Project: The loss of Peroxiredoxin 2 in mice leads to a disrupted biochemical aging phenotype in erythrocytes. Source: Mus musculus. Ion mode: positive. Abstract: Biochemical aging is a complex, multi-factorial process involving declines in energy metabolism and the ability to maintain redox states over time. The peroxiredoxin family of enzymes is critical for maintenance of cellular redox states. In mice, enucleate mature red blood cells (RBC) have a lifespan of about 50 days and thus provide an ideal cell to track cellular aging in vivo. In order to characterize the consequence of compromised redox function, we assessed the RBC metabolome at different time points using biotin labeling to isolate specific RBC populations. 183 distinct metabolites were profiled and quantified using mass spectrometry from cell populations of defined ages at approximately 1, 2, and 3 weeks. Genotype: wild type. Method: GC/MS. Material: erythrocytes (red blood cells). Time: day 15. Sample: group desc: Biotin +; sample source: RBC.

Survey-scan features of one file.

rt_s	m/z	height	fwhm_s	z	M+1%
780	190.9	6.7e4	4	-	-
781	341.0	1.1e5	3	-	-
781	72.3	8.3e4	2	-	-
782	221.2	6.6e4	1	-	-
782	209.4	6.1e4	2	-	-
783	148.1	1.0e5	3	-	-
783	146.4	1.0e5	4	-	-
783	280.7	6.0e4	2	-	-
784	104.0	2.5e5	1	-	-
784	119.2	1.7e5	1	-	-
784	117.3	1.3e5	1	-	-
784	85.1	1.3e5	1	-	-
784	95.2	1.0e5	2	-	-
784	89.3	9.5e4	2	-	-
784	106.1	8.7e4	1	-	-
784	77.1	8.2e4	2	-	-
784	65.1	8.1e4	1	-	-
784	118.1	7.6e4	1	-	-
784	115.1	6.7e4	1	-	-
784	71.0	2.4e5	1	-	-
784	90.1	2.1e5	1	-	-
784	69.0	1.8e5	1	-	-
784	78.1	1.2e5	1	-	-
784	56.1	1.2e5	1	-	-
784	134.2	1.0e5	2	-	-
784	67.1	8.3e4	2	-	-
784	79.1	8.0e4	2	-	-
784	120.2	6.4e4	2	-	-
785	96.2	7.2e4	2	-	-
785	221.1	7.1e4	2	-	-
785	70.1	6.1e4	2	-	-
785	280.3	6.9e4	1	-	-
786	72.6	2.2e5	1	-	-
786	191.1	1.2e5	3	-	-
787	148.7	2.1e5	1	-	-
787	167.1	1.0e5	1	-	-
787	66.1	8.7e4	1	-	-
787	70.2	6.1e4	1	-	-
787	279.4	6.0e4	1	-	-
787	149.2	2.0e5	1	1	19
787	71.1	9.3e4	2	-	-
789	206.2	1.1e5	4	-	-
790	76.9	9.4e4	2	-	-
790	156.2	6.8e4	1	-	-
790	280.6	6.8e4	4	-	-
790	95.1	6.1e4	2	-	-
790	69.0	6.4e4	10	-	-
790	66.2	6.1e4	1	-	-
790	91.1	6.1e4	1	-	-
791	146.3	7.2e4	2	-	-
791	131.1	6.8e4	2	-	-
791	117.2	6.6e4	3	-	-
792	266.5	7.0e4	2	-	-
792	92.9	5.9e4	3	-	-
792	283.0	7.1e4	2	-	-
792	72.1	8.8e4	4	-	-
792	209.2	1.1e5	5	-	-
792	341.2	9.7e4	4	-	-
793	55.1	8.1e4	2	-	-
793	267.0	6.6e4	2	-	-
793	205.0	6.5e4	3	-	-
794	206.1	1.1e5	4	-	-
794	315.2	6.3e4	2	1	35
795	282.1	8.1e4	6	-	-
795	145.9	7.3e4	1	-	-
795	74.1	1.2e5	3	-	-
795	355.2	6.3e4	2	-	-
796	221.2	8.2e4	2	-	-
796	342.2	6.6e4	2	-	-
796	192.2	6.0e4	2	-	-
796	133.1	1.1e5	2	-	-
797	325.1	6.2e4	1	-	-
798	415.1	6.5e4	2	-	-
798	193.1	7.9e4	5	-	-
798	326.9	7.1e4	2	-	-
798	132.9	6.6e4	5	-	-
798	315.2	6.6e4	1	-	-
798	77.0	6.4e4	1	-	-
799	95.1	7.3e4	1	-	-
799	298.9	6.5e4	4	-	-
799	117.1	6.0e4	2	-	-
800	146.1	6.9e4	2	-	-
800	96.1	1.0e5	2	-	-
800	206.3	1.2e5	4	-	-
800	324.7	6.2e4	2	-	-
800	221.2	5.9e4	2	-	-
801	217.2	1.4e5	1	-	-
801	204.4	6.4e4	3	-	-
801	103.1	6.4e4	2	-	-
801	146.6	1.4e5	1	-	-
802	96.9	7.4e4	2	-	-
802	205.1	8.5e4	3	-	-
802	96.0	9.3e4	4	-	-
802	273.0	7.4e4	2	-	-
802	206.4	1.4e5	2	-	-
802	273.3	8.1e4	1	-	-
802	148.1	7.3e4	2	-	-
802	155.3	6.8e4	3	-	-
802	131.2	6.6e4	3	-	-
802	129.2	6.0e4	4	-	-
803	74.1	1.6e5	1	-	-
803	96.3	9.5e4	2	-	-
803	186.2	6.1e4	2	-	-
803	299.2	1.4e5	1	1	30
803	77.0	7.0e4	3	-	-
803	341.0	1.1e5	3	-	-
803	66.0	6.1e4	3	-	-
804	312.3	6.0e4	2	-	-
805	342.2	6.2e4	2	-	-
805	311.3	1.7e5	6	-	-
805	205.6	6.1e4	2	-	-
806	341.2	8.9e4	2	-	-
806	221.1	8.0e4	3	-	-
806	355.3	8.1e4	1	-	-
807	72.2	1.5e5	2	-	-
807	96.0	1.1e5	2	-	-
809	267.1	7.9e4	2	-	-
809	221.0	7.2e4	2	-	-
809	149.1	7.4e4	3	-	-
809	429.2	6.1e4	1	-	-
809	312.3	6.3e4	1	-	-
810	342.0	5.9e4	1	-	-
810	340.8	8.9e4	2	-	-
810	74.1	7.8e4	3	-	-
811	326.9	6.8e4	2	-	-
811	221.3	7.2e4	2	-	-
812	299.1	1.3e5	1	1	25
812	283.2	7.5e4	3	-	-
812	95.9	6.0e4	2	-	-
812	265.1	8.4e4	1	-	-
812	280.7	1.5e5	2	-	-
812	149.1	6.8e4	2	-	-
813	193.1	7.9e4	1	-	-
813	59.1	6.7e4	2	-	-
813	299.4	6.3e4	1	-	-
813	341.5	8.7e4	3	-	-
813	208.8	7.5e4	3	-	-
813	211.1	6.1e4	1	-	-
813	311.2	1.2e5	2	-	-
813	133.1	1.0e5	7	-	-
814	206.0	7.4e4	2	-	-
814	192.1	6.9e4	1	-	-
814	67.1	6.9e4	2	-	-
814	189.2	6.1e4	2	-	-
815	69.1	7.5e4	1	-	-
815	267.1	8.5e4	4	-	-
815	66.1	6.4e4	2	-	-
816	221.2	1.0e5	4	-	-
816	429.0	6.3e4	3	-	-
816	77.1	8.7e4	2	-	-
816	295.2	7.3e4	1	-	-
817	55.0	9.3e4	1	-	-
817	203.2	1.5e5	1	-	-
817	148.0	8.7e4	1	-	-
817	146.3	1.1e5	2	-	-
817	355.2	7.6e4	5	-	-
818	149.1	6.9e4	2	-	-
819	115.2	6.0e4	1	-	-
819	401.1	7.2e4	2	-	-
819	117.2	6.8e4	2	-	-
819	340.5	7.1e4	4	-	-
819	59.1	6.2e4	2	-	-
819	148.0	6.0e4	1	-	-
819	282.1	1.2e5	12	-	-
820	342.1	7.3e4	2	-	-
820	77.1	9.0e4	3	-	-
820	96.0	1.4e5	2	-	-
820	71.3	6.0e4	2	-	-
821	299.1	8.2e4	2	-	-
821	267.1	7.8e4	2	-	-
822	72.4	1.3e5	5	-	-
822	146.7	9.6e4	2	-	-
822	283.2	8.5e4	4	-	-
823	210.2	6.4e4	1	-	-
823	74.0	1.1e5	4	-	-
823	299.1	1.0e5	1	-	-
823	205.2	8.8e4	5	-	-
824	206.3	1.7e5	4	-	-
824	119.0	6.3e4	1	-	-
824	265.2	8.6e4	1	-	-
824	325.1	6.7e4	2	-	-
824	192.0	6.6e4	3	-	-
825	192.3	7.4e4	2	-	-
825	267.1	7.1e4	2	-	-
825	191.3	7.3e4	2	-	-
825	117.1	5.9e4	1	-	-
826	327.0	6.3e4	7	-	-
826	429.1	7.6e4	1	-	-
827	221.1	1.3e5	2	-	-
827	72.2	9.3e4	1	-	-
827	205.6	8.7e4	4	-	-
827	193.1	1.2e5	6	-	-
828	129.1	6.8e4	2	-	-
828	204.9	7.4e4	3	-	-
828	95.8	7.5e4	5	-	-
828	165.2	6.4e4	1	-	-
828	149.2	6.3e4	2	-	-
829	311.4	9.5e4	3	1	27
829	283.2	6.1e4	4	-	-
830	265.1	6.1e4	4	-	-
830	72.3	1.1e5	2	-	-
830	279.1	6.3e4	1	-	-
831	355.1	8.0e4	3	-	-
831	325.3	6.4e4	3	-	-
831	341.7	7.0e4	2	-	-
831	192.7	6.7e4	2	-	-
831	130.7	7.9e4	2	-	-
831	95.5	6.1e4	1	-	-
831	131.1	1.1e5	1	-	-
831	116.1	6.8e4	1	-	-
831	69.1	6.3e4	7	-	-
832	149.1	8.1e4	2	-	-
832	117.1	6.7e4	1	-	-
832	177.0	6.4e4	3	-	-
832	206.4	1.9e5	3	-	-
832	119.2	6.1e4	3	-	-
833	327.1	6.8e4	2	1	31
834	430.2	6.1e4	2	-	-
834	267.2	1.2e5	3	-	-
834	190.7	1.3e5	2	-	-
834	96.3	1.1e5	3	-	-
834	72.3	1.1e5	2	-	-
834	280.5	1.4e5	2	-	-
835	221.1	1.7e5	1	1	26
835	355.1	1.5e5	1	1	33
835	135.1	7.2e4	4	-	-
835	77.1	6.4e4	3	-	-
835	326.4	5.9e4	4	-	-
835	147.7	7.6e4	2	-	-
836	343.0	7.4e4	2	-	-
836	55.1	6.9e4	2	-	-
836	190.7	8.1e4	1	-	-
837	97.0	6.1e4	2	-	-
837	299.1	1.1e5	4	-	-
837	326.9	7.2e4	2	-	-
837	219.3	6.4e4	3	-	-
837	117.1	7.0e4	4	-	-
837	131.1	6.1e4	3	-	-
838	96.1	1.2e5	2	-	-
838	206.2	1.3e5	7	-	-
838	93.0	6.0e4	2	-	-
838	265.2	5.9e4	2	-	-
838	192.2	7.3e4	2	-	-
838	77.0	7.2e4	4	-	-
838	89.1	6.0e4	1	-	-
839	249.2	6.0e4	1	-	-
839	266.8	7.1e4	3	-	-
839	96.9	6.9e4	2	-	-
839	429.1	1.2e5	1	-	-
839	343.1	7.9e4	2	-	-
840	429.4	7.3e4	2	-	-
840	341.1	2.5e5	3	-	-
841	326.7	8.5e4	3	-	-
841	192.9	7.1e4	2	-	-
841	95.6	7.8e4	2	-	-
841	340.7	1.3e5	2	-	-
842	192.2	8.2e4	1	-	-
842	134.0	6.3e4	1	-	-
842	71.0	6.2e4	3	-	-
843	280.1	9.8e4	2	-	-
843	430.4	6.7e4	1	-	-
843	146.2	8.4e4	2	-	-
843	206.4	2.0e5	3	-	-
843	205.2	8.6e4	4	-	-
843	146.6	1.4e5	3	-	-
843	282.8	7.2e4	2	-	-
844	340.9	2.1e5	4	-	-
844	280.5	1.1e5	3	-	-
844	415.3	6.7e4	1	-	-
844	197.2	6.1e4	2	-	-
845	341.8	8.6e4	2	-	-
845	72.5	2.7e5	2	-	-
845	343.0	8.6e4	1	-	-
845	431.2	6.2e4	2	-	-
845	95.4	1.0e5	2	-	-
846	96.0	1.5e5	5	-	-
846	325.1	1.1e5	1	-	-
846	190.6	8.1e4	2	-	-
846	265.1	8.1e4	3	-	-
848	55.1	7.2e4	4	-	-
848	149.1	7.2e4	2	-	-
848	221.2	1.4e5	6	-	-
848	204.8	7.4e4	2	-	-
848	190.6	1.8e5	1	-	-
848	324.8	7.5e4	2	-	-
848	128.9	6.3e4	4	-	-
848	205.5	9.8e4	2	-	-
849	66.1	6.4e4	1	-	-
849	266.4	7.3e4	3	-	-
849	146.3	6.9e4	3	-	-
850	326.2	8.5e4	1	-	-
850	119.1	8.3e4	1	-	-
850	253.0	6.8e4	2	-	-
850	177.0	6.6e4	2	-	-
850	325.1	1.0e5	3	-	-
851	324.6	7.2e4	2	-	-
851	279.9	8.5e4	2	-	-
852	205.9	1.6e5	1	-	-
852	430.2	6.3e4	3	-	-
852	205.1	8.1e4	4	-	-
852	134.4	6.5e4	2	-	-
852	313.4	6.0e4	1	-	-
852	342.1	1.5e5	3	-	-
852	266.8	7.2e4	2	-	-
852	95.1	7.6e4	2	-	-
853	102.9	6.4e4	2	-	-
853	81.2	6.9e4	2	-	-
853	131.1	9.7e4	1	-	-
853	117.1	8.9e4	2	-	-
853	341.6	8.6e4	2	-	-
854	253.1	6.1e4	2	-	-
854	205.4	1.3e5	2	-	-
854	327.1	9.3e4	6	-	-
854	177.2	8.3e4	3	-	-
854	192.8	7.9e4	2	-	-
854	401.1	7.0e4	2	-	-
854	71.2	6.7e4	3	-	-
854	355.9	8.8e4	1	-	-
854	133.6	7.1e4	1	-	-
854	326.0	6.3e4	2	-	-
854	209.1	2.0e5	7	-	-
855	72.1	1.1e5	2	-	-
855	77.0	8.2e4	6	-	-
855	193.9	6.3e4	2	-	-
855	132.4	6.6e4	5	-	-
856	192.1	7.9e4	5	-	-
856	197.2	6.8e4	2	-	-
856	59.2	6.3e4	2	-	-
856	204.0	8.4e4	2	-	-
856	177.1	6.7e4	1	-	-
856	324.4	6.1e4	2	-	-
857	340.4	1.2e5	2	-	-
857	299.1	1.1e5	6	-	-
857	251.2	8.7e4	1	-	-
857	415.2	6.2e4	3	-	-
857	430.2	6.1e4	4	-	-
857	77.2	6.5e4	3	-	-
857	55.1	6.5e4	5	-	-
858	93.1	6.9e4	1	-	-
858	135.1	9.2e4	4	-	-
858	117.1	7.9e4	1	-	-
858	89.0	6.2e4	1	-	-
858	253.2	6.0e4	2	-	-
858	56.8	6.8e4	1	-	-
859	415.1	1.2e5	1	-	-
859	204.8	9.6e4	2	-	-
859	355.3	8.7e4	2	-	-
859	328.3	7.5e4	1	-	-
859	339.1	6.3e4	1	-	-
859	503.2	6.9e4	1	-	-
859	266.2	6.9e4	2	-	-
859	190.8	1.8e5	2	-	-
859	135.2	1.0e5	1	-	-
859	265.1	8.7e4	4	-	-
859	313.2	7.6e4	2	-	-
860	69.1	6.4e4	3	-	-
860	146.3	9.1e4	5	-	-
860	325.9	6.4e4	2	-	-
860	268.1	6.4e4	1	-	-
861	129.0	7.4e4	1	-	-
861	264.9	8.1e4	3	-	-
861	210.2	7.5e4	3	-	-
862	429.1	1.5e5	6	-	-
862	327.0	1.3e5	8	-	-
862	325.1	1.2e5	7	-	-
862	132.1	8.8e4	2	-	-
862	96.7	7.6e4	2	-	-
862	221.1	1.5e5	6	-	-
862	135.1	1.0e5	3	-	-
862	146.0	6.2e4	2	-	-
862	179.0	8.0e4	1	-	-
862	339.4	7.1e4	1	-	-
863	253.1	7.5e4	1	-	-
863	163.1	6.4e4	2	-	-
863	197.1	6.0e4	3	-	-
864	206.3	2.5e5	7	-	-
864	251.1	9.5e4	2	1	22
864	249.1	8.9e4	6	-	-
864	176.6	6.3e4	2	-	-
864	431.1	6.8e4	2	-	-
864	315.3	9.0e4	1	-	-
864	295.2	7.3e4	4	-	-
864	401.1	6.1e4	2	-	-
865	72.4	2.3e5	2	-	-
865	415.1	6.1e4	2	-	-
865	194.2	6.2e4	2	-	-
865	357.1	6.8e4	2	-	-
866	265.0	8.5e4	2	-	-
866	77.3	7.4e4	2	-	-
866	279.4	6.7e4	2	-	-
867	132.5	1.2e5	4	-	-
867	430.1	1.1e5	2	-	-
867	299.3	7.5e4	3	-	-
867	88.9	6.9e4	1	-	-
867	130.8	6.7e4	3	-	-
867	223.1	6.4e4	2	-	-
867	197.4	8.8e4	2	-	-
867	96.8	7.8e4	1	-	-
867	121.2	6.9e4	2	-	-
868	268.1	7.0e4	2	-	-
